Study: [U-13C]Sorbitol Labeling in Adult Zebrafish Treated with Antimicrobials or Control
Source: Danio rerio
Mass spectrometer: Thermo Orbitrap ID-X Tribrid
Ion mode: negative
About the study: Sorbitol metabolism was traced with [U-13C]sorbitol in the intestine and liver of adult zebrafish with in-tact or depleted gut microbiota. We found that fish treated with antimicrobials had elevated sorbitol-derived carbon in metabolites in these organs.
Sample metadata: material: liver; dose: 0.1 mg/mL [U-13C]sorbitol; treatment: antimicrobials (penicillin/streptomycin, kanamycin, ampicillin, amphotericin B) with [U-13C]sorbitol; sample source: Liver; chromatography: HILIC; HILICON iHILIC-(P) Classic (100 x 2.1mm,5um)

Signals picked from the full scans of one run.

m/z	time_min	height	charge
182.989	15.83	1.0e5	-
289.511	15.83	3.5e3	-
125.900	15.84	4.0e4	-
88.041	15.84	3.3e3	-
175.024	15.85	6.1e3	-
579.027	15.86	9.3e4	1
289.010	15.86	2.3e4	1
402.995	15.86	1.8e4	1
117.020	15.87	4.3e3	-
174.991	15.87	3.7e3	-
78.959	15.89	4.7e4	-
174.952	15.90	1.8e4	-
118.993	15.92	1.2e4	-
101.025	15.92	6.4e3	-
89.025	15.93	1.1e5	-
120.038	15.94	1.7e4	-
99.007	15.94	3.5e3	-
121.031	15.95	6.8e3	-
201.027	15.95	3.7e3	-
125.900	15.97	4.3e4	-
127.898	15.97	4.8e3	-
89.024	15.98	1.1e5	1
73.029	16.01	2.6e4	-
120.038	16.03	2.0e4	-
88.004	16.03	3.3e3	-
125.900	16.05	3.7e4	-
78.959	16.06	2.8e4	-
174.952	16.06	1.3e4	-
125.900	16.09	3.7e4	-
117.019	16.10	8.3e3	-
151.043	16.13	3.9e3	-
182.989	16.14	9.4e4	-
142.020	16.15	1.8e4	-
101.025	16.15	4.8e3	-
78.959	16.16	3.2e4	-
174.951	16.17	1.4e4	-
201.026	16.18	5.5e3	-
174.952	16.19	1.3e4	-
112.051	16.19	9.9e3	-
135.045	16.23	3.6e3	-
89.024	16.24	1.1e5	1
147.029	16.24	3.9e3	-
124.041	16.25	3.3e3	-
182.989	16.27	9.6e4	-
548.867	16.28	9.7e3	-
174.952	16.29	1.8e4	-
174.968	16.29	3.5e3	-
174.947	16.29	3.3e3	-
141.020	16.31	9.2e3	-
89.024	16.33	1.1e5	-
68.996	16.33	3.6e4	-
174.951	16.33	1.2e4	-
75.009	16.33	6.6e3	-
182.989	16.34	9.3e4	-
78.959	16.34	3.5e4	-
96.970	16.34	2.6e4	-
248.974	16.34	4.1e3	-
106.041	16.35	5.7e3	-
120.038	16.37	1.9e4	-
201.027	16.37	3.4e3	-
155.002	16.39	9.3e4	-
118.993	16.39	1.3e4	-
174.951	16.39	6.7e3	-
121.031	16.39	5.1e3	-
174.952	16.40	1.8e4	-
88.041	16.40	3.8e3	-
119.032	16.40	3.5e3	-
78.959	16.45	3.1e4	-
130.087	16.45	2.2e4	-
94.981	16.46	4.5e4	-
89.024	16.47	1.1e5	-
125.900	16.47	4.2e4	-
112.052	16.48	6.6e3	1
78.959	16.50	2.9e4	-
174.952	16.50	1.4e4	-
254.981	16.50	4.1e3	-
147.030	16.50	3.5e3	-
141.020	16.51	9.1e3	-
182.989	16.53	9.0e4	-
176.935	16.53	3.5e3	-
89.024	16.55	1.1e5	-
94.981	16.55	3.6e4	-
76.970	16.55	3.7e3	-
248.975	16.55	3.5e3	-
120.038	16.56	2.0e4	-
87.009	16.56	4.9e3	-
174.960	16.58	3.9e4	-
256.961	16.58	5.5e3	-
99.007	16.58	5.4e3	-
243.011	16.58	3.7e3	-
88.004	16.59	3.6e3	-
89.025	16.61	1.1e5	1
121.031	16.62	8.1e3	1
78.959	16.64	2.7e4	-
103.040	16.67	2.8e4	-
78.959	16.68	2.7e4	-
78.959	16.69	2.8e4	-
416.866	16.69	4.2e3	-
89.024	16.71	1.1e5	-
68.996	16.71	4.2e4	-
78.959	16.72	3.2e4	-
182.989	16.74	9.5e4	-
89.024	16.76	1.1e5	-
174.952	16.76	1.5e4	-
121.031	16.78	7.0e3	-
125.900	16.79	3.6e4	-
83.025	16.82	1.7e4	-
89.025	16.83	1.1e5	-
174.952	16.84	1.6e4	-
120.038	16.86	1.9e4	-
174.951	16.87	7.5e3	-
272.926	16.87	3.7e3	-
94.981	16.89	3.8e4	-
248.975	16.90	3.8e3	-
112.999	16.95	5.6e3	-
78.959	16.99	2.8e4	-
121.031	17.00	7.0e3	-
89.024	17.01	1.1e5	-
125.900	17.01	4.2e4	-
174.952	17.02	1.5e4	-
78.959	17.05	3.1e4	-
125.900	17.06	3.1e4	-
125.900	17.09	4.7e4	-
99.007	17.10	4.2e3	-
112.051	17.12	1.1e4	-
121.031	17.13	7.5e3	-
120.038	17.14	2.0e4	-
94.981	17.15	4.7e4	-
141.021	17.16	5.2e3	-
78.959	17.18	2.8e4	-
125.900	17.19	4.4e4	-
123.902	17.20	1.0e5	-
78.959	17.21	3.1e4	-
115.041	17.22	3.2e3	-
99.007	17.23	7.0e3	-
78.959	17.29	2.7e4	-
174.952	17.29	1.6e4	-
201.026	17.29	4.0e3	-
119.031	17.29	3.4e3	-
106.041	17.34	3.3e3	-
109.040	17.36	3.6e3	-
125.900	17.37	4.2e4	-
99.008	17.37	4.9e3	-
116.035	17.39	3.7e3	-
151.043	17.39	3.4e3	-
121.031	17.41	6.7e3	-
78.959	17.42	2.6e4	-
141.019	17.42	8.2e3	-
201.027	17.42	4.1e3	-
174.952	17.43	1.4e4	-
119.037	17.44	1.2e4	-
141.021	17.44	4.4e3	-
88.041	17.47	4.0e3	-
68.996	17.48	3.9e4	-
147.030	17.51	3.8e3	-
121.039	17.52	4.0e3	-
125.900	17.55	4.2e4	-
76.970	17.55	3.3e3	-
78.959	17.56	3.0e4	-
196.976	17.56	6.6e3	-
141.020	17.58	8.4e3	-
174.960	17.59	3.5e4	-
78.959	17.62	2.9e4	-
174.952	17.64	1.3e4	-
89.025	17.66	1.2e5	1
234.923	17.67	3.4e3	-
201.026	17.68	3.9e3	-
94.981	17.69	4.7e4	-
174.952	17.69	1.3e4	-
121.031	17.70	7.0e3	-
116.934	17.71	1.6e4	-
120.038	17.72	2.1e4	-
78.959	17.73	2.5e4	-
118.993	17.73	1.5e4	-
115.040	17.74	7.8e3	-
68.996	17.76	3.9e4	-
174.952	17.77	1.6e4	-
141.013	17.77	3.3e3	-
87.003	17.82	4.0e3	-
302.052	17.83	2.0e4	1
342.044	17.83	3.4e3	-
125.900	17.84	4.7e4	-
120.038	17.85	2.0e4	-
496.026	17.85	1.1e4	1
99.007	17.85	3.5e3	-
99.020	17.86	3.3e3	-
78.959	17.92	2.4e4	-
125.900	17.93	2.8e4	-
141.020	17.94	8.6e3	-
174.960	17.95	3.5e4	-
174.952	17.96	1.4e4	-
78.959	17.99	2.9e4	-
112.052	18.00	6.2e3	-
147.030	18.01	3.4e3	-
89.024	18.04	1.1e5	-
112.999	18.04	1.0e4	-
83.025	18.06	2.5e4	-
125.900	18.07	4.1e4	-
88.041	18.07	4.1e3	-
141.020	18.08	9.0e3	-
243.011	18.08	4.0e3	-
121.031	18.09	6.9e3	-
201.026	18.11	4.0e3	-
78.959	18.15	2.4e4	-
174.952	18.15	1.4e4	-
125.900	18.16	3.9e4	-
120.038	18.16	2.0e4	-
174.960	18.19	3.7e4	-
130.087	18.19	2.2e4	-
78.959	18.23	2.7e4	-
174.952	18.23	1.2e4	-
99.007	18.24	4.2e3	-
125.900	18.28	4.2e4	-
122.024	18.28	3.4e3	-
94.981	18.31	3.6e4	-
174.952	18.31	1.4e4	-
141.020	18.33	8.6e3	-
147.030	18.34	3.8e3	-
121.031	18.36	7.1e3	-
505.979	18.36	6.0e3	1
243.011	18.37	4.7e3	-
123.902	18.39	1.0e5	-
99.007	18.39	5.0e3	-
125.900	18.41	4.1e4	-
94.981	18.44	4.0e4	-
112.999	18.44	1.0e4	-
174.952	18.47	1.6e4	-
121.031	18.47	7.6e3	-
94.981	18.48	4.0e4	-
78.959	18.48	2.3e4	-
147.030	18.50	3.7e3	-
238.884	18.51	3.4e3	-
120.038	18.52	1.8e4	-
174.952	18.56	1.0e4	-
75.009	18.56	4.2e3	-
238.895	18.57	8.5e3	1
238.899	18.57	5.5e3	-
260.873	18.58	1.2e4	-
436.838	18.59	5.5e3	-
270.103	18.59	3.3e3	-
414.856	18.61	7.8e3	-
174.952	18.62	1.5e4	-
120.038	18.63	1.8e4	-
88.041	18.63	4.4e3	-
201.027	18.63	3.8e3	-
238.885	18.64	4.0e3	-
121.031	18.70	9.2e3	-
141.020	18.72	9.0e3	-
125.900	18.74	4.1e4	-
78.959	18.75	2.5e4	-
94.981	18.76	4.0e4	-
248.975	18.77	3.5e3	-
88.004	18.78	3.4e3	-
174.952	18.79	1.6e4	-
174.951	18.79	5.7e3	-
121.031	18.82	8.8e3	-
243.011	18.82	3.9e3	-
99.007	18.82	3.7e3	-
94.981	18.83	4.2e4	-
78.959	18.90	1.8e4	-
82.041	18.91	3.5e3	-
78.959	18.92	2.0e4	-
99.008	18.92	3.8e3	-
174.952	18.94	1.3e4	-
78.959	18.98	2.5e4	-
73.029	18.99	2.2e4	-
141.019	18.99	8.3e3	-
174.952	19.04	1.3e4	-
101.061	19.04	3.4e3	-
78.959	19.08	2.4e4	-
99.007	19.08	4.8e3	-
141.020	19.16	7.7e3	-
78.959	19.17	2.4e4	-
113.989	19.18	3.2e3	-
174.952	19.19	1.3e4	-
125.900	19.20	4.3e4	-
88.041	19.21	4.5e3	-
174.960	19.22	3.4e4	-
78.959	19.23	2.6e4	-
120.038	19.23	1.9e4	-
174.952	19.23	1.4e4	-
124.041	19.25	4.6e3	1
82.041	19.26	3.3e3	-
78.959	19.28	1.8e4	-
99.007	19.31	3.5e3	-
78.959	19.32	2.1e4	-
117.019	19.32	6.8e3	-
111.020	19.33	3.7e3	-
106.041	19.39	3.5e3	-
121.031	19.40	6.9e3	-
120.038	19.47	1.7e4	-
